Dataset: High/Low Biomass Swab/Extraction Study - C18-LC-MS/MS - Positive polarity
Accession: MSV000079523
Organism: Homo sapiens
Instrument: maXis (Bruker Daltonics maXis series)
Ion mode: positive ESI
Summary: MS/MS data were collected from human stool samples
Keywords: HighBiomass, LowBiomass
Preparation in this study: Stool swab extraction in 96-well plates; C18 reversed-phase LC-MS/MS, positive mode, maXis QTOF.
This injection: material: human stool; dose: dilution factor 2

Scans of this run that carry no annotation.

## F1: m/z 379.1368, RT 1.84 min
110.0685 4
120.0781 3
122.0591 3
136.0736 3
137.0240 3
139.0376 16
147.0445 4
161.0583 2
163.0376 5
174.0514 2
175.0415 2
180.0662 2
181.0495 5
191.0316 3
227.0672 2
233.0427 2
233.0661 2
255.0647 4
261.1290 7
283.0590 6
301.0693 3
319.1352 68
320.1384 11
321.1363 3
325.0702 3
377.1402 100
377.1974 2
379.1407 5

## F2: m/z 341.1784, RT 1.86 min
86.0971 33
103.0377 35
110.0697 30
111.0425 31
123.0553 38
129.1010 31
136.0745 39
151.1237 38
166.0896 36
176.0697 30
176.1037 29
180.0797 32
182.0816 29
187.0888 48
188.0717 30
205.0954 100
207.1111 35
210.1107 34
223.1085 68
224.0882 33
230.0810 29
241.1186 53
255.0661 40
265.0478 54
269.0868 30
283.0579 90
339.1537 31
339.1903 57

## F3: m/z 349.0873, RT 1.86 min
115.0061 70
144.0772 53
159.0344 100
164.1077 53
181.1357 57
190.0752 55
190.0920 65
195.0617 67
203.0583 72
204.1320 54
205.1065 54
207.1129 53
215.1321 52
223.0552 69
230.0769 60
231.1103 57
232.1169 52
233.1247 57
238.1038 61
239.0833 54
241.1319 60
266.0817 56
285.1244 62
301.1199 56
332.1104 80
347.1534 59
347.2001 56
349.0865 100

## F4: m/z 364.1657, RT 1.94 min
86.0953 3
106.0660 3
120.0800 7
123.0433 5
132.0780 4
147.0450 3
163.0355 8
164.0385 5
167.0813 4
182.0772 3
185.0772 3
191.0848 3
209.0885 4
217.0439 3
231.0896 3
237.0957 4
256.0689 3
257.0753 5
263.1332 3
265.1537 3
305.1568 100
306.1575 12
307.1613 4
347.1613 5
362.1233 3
362.1587 5
362.1982 3
364.1648 32

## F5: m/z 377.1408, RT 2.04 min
95.0610 2
120.0807 2
129.1017 4
136.0756 2
137.0224 3
147.0425 3
163.0393 5
164.1051 2
188.0686 2
191.0324 2
193.0510 2
233.0449 2
255.0635 2
261.1331 8
265.0437 4
266.0507 2
283.0589 7
284.0630 3
301.0800 2
301.1207 2
308.1342 2
319.1343 55
320.1388 6
321.1398 2
325.0735 2
331.1334 2
375.1636 3
377.1402 100

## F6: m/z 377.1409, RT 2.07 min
83.0603 2
103.0556 2
110.0727 3
110.0994 2
116.0692 2
120.0831 2
137.0244 3
155.0865 2
161.0588 2
163.0369 6
177.0431 3
191.0319 3
224.0849 2
233.0433 4
255.0669 3
259.1117 2
261.1291 8
265.0515 2
283.0607 11
301.0673 3
301.1244 3
319.1353 59
320.1389 9
325.0715 3
331.1358 3
358.1645 2
375.1917 2
377.1401 100

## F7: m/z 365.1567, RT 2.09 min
86.0965 4
120.0806 5
129.1032 4
136.0777 4
157.1364 3
159.0902 3
165.0574 3
165.1331 5
166.0557 3
173.0597 3
182.0779 4
199.0783 4
203.0873 3
213.0918 4
217.0978 4
234.1112 4
245.0903 3
256.0729 4
257.0856 3
263.1008 10
264.1049 3
272.0905 3
305.1560 58
306.1600 10
314.1696 4
347.1686 8
363.1611 100
365.1569 49

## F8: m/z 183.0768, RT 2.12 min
82.9806 15
95.0533 13
96.0424 24
97.9692 11
98.9720 23
100.9905 68
106.0659 13
110.0606 11
112.9924 22
113.0359 14
117.0391 19
118.9989 30
121.0661 13
124.0748 11
124.9942 15
126.0416 21
128.9900 15
133.0763 12
134.0513 13
139.0509 31
141.9874 12
143.0035 22
145.0158 100
148.0556 11
163.0284 35
165.1458 13
166.0643 11
167.0741 25

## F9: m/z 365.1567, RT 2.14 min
84.0811 4
132.0790 3
140.0720 4
150.0678 4
157.1321 4
161.0617 4
163.0342 5
166.0473 3
167.0901 5
182.0781 5
183.0752 10
187.1422 4
191.1010 3
199.1017 4
204.1235 3
208.1068 4
220.1071 5
263.1015 8
264.0621 4
277.0983 5
281.1538 5
305.1562 38
306.0665 5
306.1603 7
347.1648 11
363.1608 100
363.2262 19
365.1562 75

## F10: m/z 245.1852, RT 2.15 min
77.0403 20
79.0571 21
83.0658 18
85.0635 18
86.0972 66
96.0449 26
96.0658 18
98.9733 24
101.0579 16
103.0520 62
107.0507 21
111.0284 18
123.0583 20
123.0803 20
142.0224 16
147.9903 18
151.0460 17
153.0733 24
169.0751 23
170.0583 63
179.0587 27
187.0895 27
197.0690 100
198.0730 66
209.0504 17
215.0812 47
216.0900 21
243.1085 20

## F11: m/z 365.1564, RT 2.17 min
86.0946 4
109.0846 3
110.0694 4
120.0798 3
122.0595 4
123.0407 4
136.0731 4
146.0594 3
161.0622 3
161.1072 3
163.0437 3
168.1049 3
182.0804 6
183.0780 5
186.0921 3
230.0488 4
242.1292 3
247.1344 3
249.0825 3
261.1253 3
263.1000 6
305.1559 34
306.1577 7
346.1347 3
347.1676 6
363.1612 77
363.2245 39
365.1560 100

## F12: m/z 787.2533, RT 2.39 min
182.1108 4
201.1215 5
229.1175 6
248.0248 5
261.1502 5
264.1850 4
314.2225 5
330.2087 5
338.1458 5
365.1391 5
424.1884 5
427.1096 5
445.2102 8
460.2710 6
461.2616 8
472.2132 4
544.2916 5
577.2598 15
578.2626 12
594.1840 5
597.2097 6
639.2192 12
657.2239 100
658.2305 35
659.2372 14
785.2727 9
785.4263 6
787.2518 72

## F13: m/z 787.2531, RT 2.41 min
84.0854 6
169.0676 6
187.1015 7
192.0611 7
201.1229 7
219.1342 6
243.1384 7
277.1294 6
317.1161 7
327.1935 7
347.0988 6
363.2268 6
412.1812 5
435.1854 6
445.2213 11
468.0836 5
520.2227 8
542.1833 5
577.2598 28
584.1193 6
594.2609 6
597.2360 7
639.2200 17
657.2266 100
658.2325 33
659.2336 14
784.2764 6
787.2512 70

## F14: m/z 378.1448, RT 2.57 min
120.0805 1
261.1297 10
262.1356 1
275.1085 1
277.0928 1
319.1357 100
320.1385 16
321.1398 2
331.1349 2
378.1441 31

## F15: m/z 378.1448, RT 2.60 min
120.0805 1
136.0753 1
261.1299 11
262.1339 2
275.1088 2
319.1360 100
320.1383 16
321.1404 3
331.1345 3
378.1444 32

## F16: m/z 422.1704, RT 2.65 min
120.0817 1
127.0398 1
136.0744 3
166.0589 2
169.0683 1
189.0426 1
195.1113 1
208.0930 1
233.0704 1
247.1060 2
261.1294 2
301.1242 1
305.1556 13
306.1589 2
319.1342 2
345.1505 2
363.1616 100
363.2223 1
364.1645 15
365.1668 4
375.1609 2
405.1759 1
422.1697 44

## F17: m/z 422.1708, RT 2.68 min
86.0963 1
110.0706 1
116.0698 2
120.0815 2
123.0436 1
129.1028 2
130.0868 1
136.0773 2
149.0618 1
166.0601 3
178.0855 1
189.0441 2
201.1190 1
208.0966 1
247.1019 1
251.0748 2
277.0974 1
301.1175 1
305.1552 15
306.1577 3
319.1328 1
321.1220 1
363.1616 100
364.1651 17
365.1656 6
375.1640 2
420.1807 2
422.1705 47

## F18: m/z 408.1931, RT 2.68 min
120.0805 4
129.1008 3
136.0731 3
233.1612 1
305.1569 2
319.1346 1
349.1824 100
350.1855 14
351.1861 3
391.1934 10
392.1969 2
406.2057 2
408.1912 57

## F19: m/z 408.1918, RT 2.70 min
120.0799 4
305.1538 2
349.1823 100
350.1858 18
351.1883 3
391.1921 5
408.1913 71

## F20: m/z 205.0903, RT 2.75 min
95.0251 10
100.9906 62
104.0316 14
112.9902 7
113.0336 8
117.0382 8
119.0018 13
124.9911 11
126.0430 22
139.0505 26
143.0011 14
145.0167 100
148.0542 6
149.0074 6
152.0611 5
161.0142 7
161.0639 22
163.0275 37
164.0312 7
171.0317 7
174.0766 5
181.0361 10
183.0782 13
187.0274 9
189.0426 83
190.0451 8
193.0419 6
205.0896 7

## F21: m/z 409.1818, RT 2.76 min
86.0954 1
110.0705 2
112.0742 1
120.0803 3
129.1005 2
136.0743 2
150.0912 2
163.0378 1
180.1015 2
189.0442 3
197.1039 2
205.0920 3
218.0777 1
233.0681 3
237.0913 1
251.1396 2
258.1095 1
265.1134 2
277.0950 2
289.1513 2
293.1481 1
305.1497 2
349.1824 17
350.1864 2
351.1849 2
389.1563 2
407.1884 53
409.1837 100

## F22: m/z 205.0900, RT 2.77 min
98.9740 10
100.9909 86
104.0301 7
112.9860 8
113.0368 8
115.0066 7
117.0385 22
119.0012 13
124.9898 9
126.0429 16
135.0490 5
139.0508 23
143.0008 16
145.0164 100
146.0211 10
148.0568 7
159.0315 5
161.0116 7
161.0643 35
163.0267 46
164.0298 5
171.0321 6
181.0379 10
183.0779 21
187.0267 13
189.0424 90
190.0468 6
205.0890 6

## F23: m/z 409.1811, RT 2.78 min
107.0490 2
110.0664 1
131.0552 2
133.0869 2
136.0732 3
156.0747 2
164.0802 2
175.0870 2
180.1047 2
183.0785 1
189.0420 3
205.0912 3
207.0544 2
218.1149 2
233.0687 6
251.0865 1
252.1406 2
259.0829 1
277.0932 1
289.1568 2
305.1419 2
321.1246 3
349.1820 18
350.1830 6
351.1814 2
391.1855 1
407.1877 45
409.1832 100

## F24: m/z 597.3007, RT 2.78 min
177.1105 1
181.0758 10
182.0779 1
199.0855 9
200.0887 1
209.0704 36
210.0731 4
226.1063 4
227.0815 100
228.0840 17
229.0863 1
371.2260 2

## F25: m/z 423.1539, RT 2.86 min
129.1004 2
130.0852 2
136.0758 3
145.0159 3
178.9986 2
189.0396 5
205.0143 5
205.0891 4
207.0537 3
233.0680 12
247.0861 3
249.0405 5
251.0771 4
277.0953 6
291.1094 4
293.0648 2
305.1555 10
319.1325 3
321.1206 7
335.1381 3
337.0918 4
363.1610 62
364.1638 17
365.1529 6
375.1871 3
381.1188 3
421.1663 100
423.1540 39

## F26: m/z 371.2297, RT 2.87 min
84.0831 4
86.0968 4
87.0441 3
88.9389 2
89.0602 100
90.0631 5
109.0785 2
120.0802 3
129.1027 5
131.0679 3
133.0856 67
134.0894 4
152.1074 3
159.0903 2
170.1159 3
177.1112 11
195.1210 5
196.1436 5
197.1281 5
205.0879 3
212.0759 2
215.1393 3
239.1500 3
271.1630 3
283.1687 3
298.1077 3
327.2000 2
371.2242 2

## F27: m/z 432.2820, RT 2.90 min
87.0448 3
89.0607 54
90.0630 2
117.0905 2
131.0697 3
133.0865 100
134.0889 7
175.0952 2
177.1119 31
178.1159 3
183.0770 1
195.1222 2
205.0902 3
221.1382 8
227.1038 21
239.1485 3
265.1649 3
283.1746 4
309.1892 1
327.2005 5
371.2270 7
372.2305 1
415.2538 32
416.2574 4

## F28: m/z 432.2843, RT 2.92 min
87.0449 3
89.0609 54
90.0639 3
103.0393 1
117.0910 1
131.0697 3
133.0868 100
134.0890 6
161.0634 3
175.0968 2
177.1122 28
178.1150 2
183.0780 5
195.1221 2
205.0910 12
221.1388 8
227.1044 72
228.1054 2
233.0697 2
239.1489 3
265.1640 3
277.0957 2
283.1750 4
321.1225 2
327.2005 4
371.2277 6
415.2548 28
416.2574 3

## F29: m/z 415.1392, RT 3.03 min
87.0216 5
88.0151 2
89.0357 100
90.0395 4
95.0368 2
117.0608 3
122.0649 2
130.0538 3
131.0361 4
133.0487 100
134.0526 6
135.0048 2
135.0531 2
138.0879 2
163.0810 2
177.0609 22
190.0327 3
193.0549 2
195.0667 2
199.0188 3
221.0749 6
235.0420 4
283.0952 3
370.1031 2
371.1192 2
398.1310 2
413.1156 2
415.1342 4

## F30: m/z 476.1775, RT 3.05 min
87.0205 4
89.0360 48
90.0382 2
103.0102 3
117.0584 1
131.0334 4
133.0498 100
134.0519 5
161.0194 1
175.0466 3
177.0630 38
178.0660 3
195.0677 1
205.0341 2
221.0767 12
227.0405 7
239.0821 3
249.0481 57
250.0491 3
265.0905 5
283.0958 2
309.1048 2
327.1096 3
371.1236 4
415.1381 6
459.1534 29
460.1555 5
476.1740 1

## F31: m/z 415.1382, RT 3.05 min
87.0231 8
89.0355 87
90.0391 12
112.0264 4
117.0588 4
131.0342 4
133.0488 100
134.0532 7
135.0533 3
144.0403 4
147.0604 3
150.0543 4
177.0619 34
180.0526 5
190.0332 12
195.0702 4
202.0222 4
221.0795 4
239.0798 3
245.0246 11
262.0229 3
291.0161 16
292.0184 4
327.1068 4
371.1223 4
395.1006 4
413.0580 4
413.1297 9

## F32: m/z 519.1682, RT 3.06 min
87.0208 4
89.0359 43
90.0382 2
117.0576 2
131.0335 3
133.0495 100
134.0522 6
175.0482 3
177.0627 38
178.0659 3
195.0679 1
221.0768 10
239.0820 2
265.0909 3
283.0963 2
309.1049 2
327.1097 2
353.1162 1
371.1239 3
415.1375 5
459.1523 22
460.1546 5
461.1566 1

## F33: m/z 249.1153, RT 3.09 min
100.9907 32
113.0371 9
117.0372 5
118.9997 15
124.9867 6
126.0437 25
139.0504 38
143.0000 7
145.0162 85
150.1253 15
152.0598 11
161.0639 45
163.0261 55
174.0713 6
181.0370 14
183.0769 28
189.0421 100
191.0792 6
196.0844 6
205.0897 30
207.0526 49
215.0557 6
227.1029 39
228.1046 5
231.0538 5
233.0681 82
234.0724 20
249.1137 26

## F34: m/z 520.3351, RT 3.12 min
87.0446 4
89.0607 47
90.0637 3
117.0900 2
131.0694 5
133.0865 100
134.0890 8
175.0955 5
177.1116 52
178.1146 3
219.1218 2
221.1377 19
239.1479 2
249.1160 7
265.1634 6
271.1295 66
272.1312 2
283.1738 4
309.1886 4
327.1987 3
353.2157 2
371.2256 3
397.2396 2
415.2522 4
459.2776 6
503.3062 42
504.3084 8
520.3315 4

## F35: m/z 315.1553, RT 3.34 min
89.0604 50
100.9909 26
102.0672 22
133.0849 32
139.0513 26
145.0167 48
161.0642 42
163.0272 35
174.0715 22
183.0768 26
189.0429 91
196.0851 30
205.0906 16
207.0526 40
211.0743 33
218.0969 19
227.1013 19
233.0680 100
249.1131 15
251.0779 52
253.0867 18
254.0863 13
259.0848 18
271.1315 13
277.0916 42
278.0960 13
293.1418 37
315.1551 86

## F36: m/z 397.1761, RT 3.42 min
91.0548 6
117.0697 9
118.0655 25
119.0678 2
130.0651 4
131.0728 6
132.0796 2
134.0949 1
144.0807 9
146.0960 7
162.0912 4
164.0704 27
165.0731 2
172.0754 1
172.1106 1
188.0694 1
190.0870 100
191.0892 12
235.1070 3
247.1067 2
351.1716 95
351.7827 2
352.1728 28
353.1751 3
397.1751 9

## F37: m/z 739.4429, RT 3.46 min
87.0446 5
89.0602 35
90.0631 2
117.0900 2
131.0696 6
133.0859 100
134.0886 6
159.1003 1
175.0955 7
177.1113 45
178.1145 4
219.1211 3
221.1373 13
222.1405 2
223.1511 2
265.1630 7
309.1887 5
353.2153 4
397.2422 2
415.2513 1
441.2685 1
459.2776 1
485.2929 1
591.3547 2
635.3833 2
679.4099 23
680.4108 8
681.4141 2

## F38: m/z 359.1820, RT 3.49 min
89.0606 18
102.0670 7
133.0850 23
139.0498 6
145.0168 23
161.0632 16
163.0274 16
174.0722 13
177.1115 8
183.0765 9
189.0427 36
196.0852 25
205.0895 11
207.0527 20
218.0976 16
227.1027 8
233.0687 52
240.1103 17
251.0785 17
259.0845 7
262.1245 11
277.0951 37
303.1102 7
315.1541 10
321.1207 17
337.1677 27
337.6691 10
359.1817 100

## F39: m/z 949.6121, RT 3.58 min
209.1283 5
235.1431 9
261.1585 10
287.1743 8
313.1893 6
320.1954 6
336.2314 10
339.2054 5
346.2113 8
372.2269 5
421.2829 6
431.2638 5
457.2796 6
483.2962 4
506.3362 4
509.3096 4
591.3881 5
594.3625 4
676.4399 8
679.4160 4
761.4951 10
790.4839 4
846.5475 18
847.5504 9
931.6011 100
932.6046 51
933.6044 15
949.6123 42

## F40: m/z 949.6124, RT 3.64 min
209.1283 5
235.1434 8
261.1586 9
287.1748 10
313.1897 6
320.1960 5
336.2305 9
339.2051 4
346.2109 8
372.2263 6
398.2416 5
421.2838 5
431.2639 4
457.2802 5
483.2951 5
506.3354 5
509.3105 4
568.3477 4
591.3887 4
594.3613 4
676.4409 5
761.4946 8
846.5483 17
847.5505 8
931.6008 100
932.6042 50
933.6062 14
949.6124 33

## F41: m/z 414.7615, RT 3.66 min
80.0544 11
87.0452 6
89.0602 62
90.0637 4
102.0673 40
110.0669 3
111.0725 6
113.0589 4
115.0757 6
117.0902 3
120.0782 5
124.0806 20
131.0714 6
133.0854 100
134.0889 7
145.0653 3
146.0935 5
159.1011 2
166.0843 3
168.1028 3
175.0948 4
177.1108 30
195.1217 3
221.1386 6
222.1422 2
227.2114 3
239.1482 3
261.1309 2

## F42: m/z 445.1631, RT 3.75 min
80.0333 9
87.0192 14
89.0351 67
102.0391 32
103.0093 5
120.0453 5
124.0461 22
131.0346 5
133.0485 100
134.0513 6
146.0529 7
152.0280 6
175.0475 7
177.0616 52
178.0660 5
180.0504 10
188.9912 7
196.0292 6
218.0366 11
221.0744 14
233.0049 9
240.0427 8
262.0518 5
277.0176 10
301.0711 10
321.0317 5
365.0460 5
425.1035 7

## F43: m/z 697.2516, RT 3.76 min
86.0362 13
242.0836 45
255.0873 60
261.0856 12
268.0919 26
287.0941 12
298.1026 25
311.1074 34
324.1113 23
340.1151 16
353.1200 26
366.1252 61
379.1289 70
391.1474 37
392.1335 38
422.1438 12
433.1612 100
433.6620 57
434.1635 16
435.1490 26
447.6512 31
448.1534 19
475.6756 21
476.1737 14
490.1657 12
688.2485 46
688.7491 46
689.2503 17

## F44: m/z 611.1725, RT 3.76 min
89.0346 3
124.0406 5
126.0549 3
133.0477 6
142.0462 3
166.0391 7
177.0638 2
180.0510 9
285.0782 2
303.0812 3
343.0666 3
344.0746 6
345.0837 71
346.0865 15
347.0847 3
468.1141 2
470.1329 85
471.1338 26
472.1383 3
484.1042 4
486.1225 58
487.1240 16
488.1262 3
604.1607 3
604.6700 3
608.6490 3
609.1520 7
611.1711 100

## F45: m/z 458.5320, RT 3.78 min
80.0094 7
86.9954 9
89.0104 55
90.0143 4
102.0100 44
111.0107 5
112.9958 3
117.0266 4
124.0109 23
129.0304 2
130.9966 6
133.0113 100
134.0141 7
135.0138 3
143.9940 3
146.0115 7
155.0116 4
159.0108 3
174.9997 2
177.0120 30
180.0004 4
195.0118 3
199.0138 3
221.0131 5
239.0123 3
283.0125 3
309.0199 2
414.0690 3

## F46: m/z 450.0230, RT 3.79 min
80.0102 14
86.9951 12
89.0103 73
90.0128 5
102.0100 54
102.9806 4
111.0092 5
112.0150 3
115.0104 5
117.0239 5
120.0115 4
122.0277 3
124.0105 36
130.9976 8
133.0111 100
134.0143 6
146.0116 4
150.0054 3
154.9827 5
159.0112 5
168.0089 3
177.0134 21
178.0159 3
180.0014 6
221.0118 4
253.9484 3
446.9773 5
447.9810 3

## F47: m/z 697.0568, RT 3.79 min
86.0122 11
242.0158 36
255.0164 54
268.0168 30
298.0195 24
311.0204 33
324.0209 23
337.0223 12
340.0210 11
348.0336 10
353.0215 29
366.0225 59
379.0229 68
391.0386 38
392.0242 40
405.0240 10
433.0396 100
434.0421 14
434.5267 45
435.0266 28
447.5261 33
448.0276 19
475.5426 18
476.0424 13
490.0282 14
688.0547 55
688.5568 52
689.0565 16

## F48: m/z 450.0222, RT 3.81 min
80.0099 19
86.9964 27
89.0098 100
91.0041 6
102.0103 72
102.9808 7
111.0098 9
112.9935 6
117.0252 6
120.0110 8
124.0098 62
130.9961 8
133.0111 94
134.0150 6
146.0123 7
150.0070 7
154.9842 9
159.0122 13
161.9969 6
175.0313 6
177.0123 28
179.9996 20
187.9716 6
225.9608 6
266.9601 6
293.0248 6
447.4881 8
447.9645 6

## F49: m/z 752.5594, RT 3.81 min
242.0155 34
255.0161 50
298.0195 26
311.0203 45
324.0207 25
340.0203 20
353.0212 41
366.0216 86
379.0225 94
392.0232 39
422.0257 24
434.5258 64
435.0258 38
446.0395 100
446.5407 57
447.5265 53
448.0282 26
460.5260 23
477.0280 20
488.5424 71
489.0440 50
490.0298 33
503.0282 32
503.5304 23
531.0446 20
743.5588 88
744.0593 98
744.5613 38

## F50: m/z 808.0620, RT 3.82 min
255.0161 19
311.0198 18
353.0216 31
366.0217 58
379.0234 42
392.0227 18
422.0265 17
434.5245 45
435.0266 28
447.5249 27
448.0266 16
459.0396 21
459.5401 19
477.0295 18
490.0292 26
490.5303 16
501.5420 66
502.0436 45
503.0297 25
503.5302 21
544.0459 26
544.5456 23
558.5324 16
757.0591 18
799.0605 69
799.5630 100
800.0637 42
800.5649 15

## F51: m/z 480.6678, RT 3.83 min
80.0324 18
87.0206 10
88.0248 1
89.0352 72
90.0383 5
102.0388 40
111.0417 4
113.0285 4
117.0582 4
124.0454 23
131.0324 5
133.0485 100
134.0509 6
144.0357 2
146.0516 6
155.0530 5
175.0471 3
177.0621 35
178.0648 3
180.0491 3
195.0677 2
199.0684 3
221.0751 5
239.0795 3
265.0858 2
283.0931 2
460.1721 2
479.1105 2
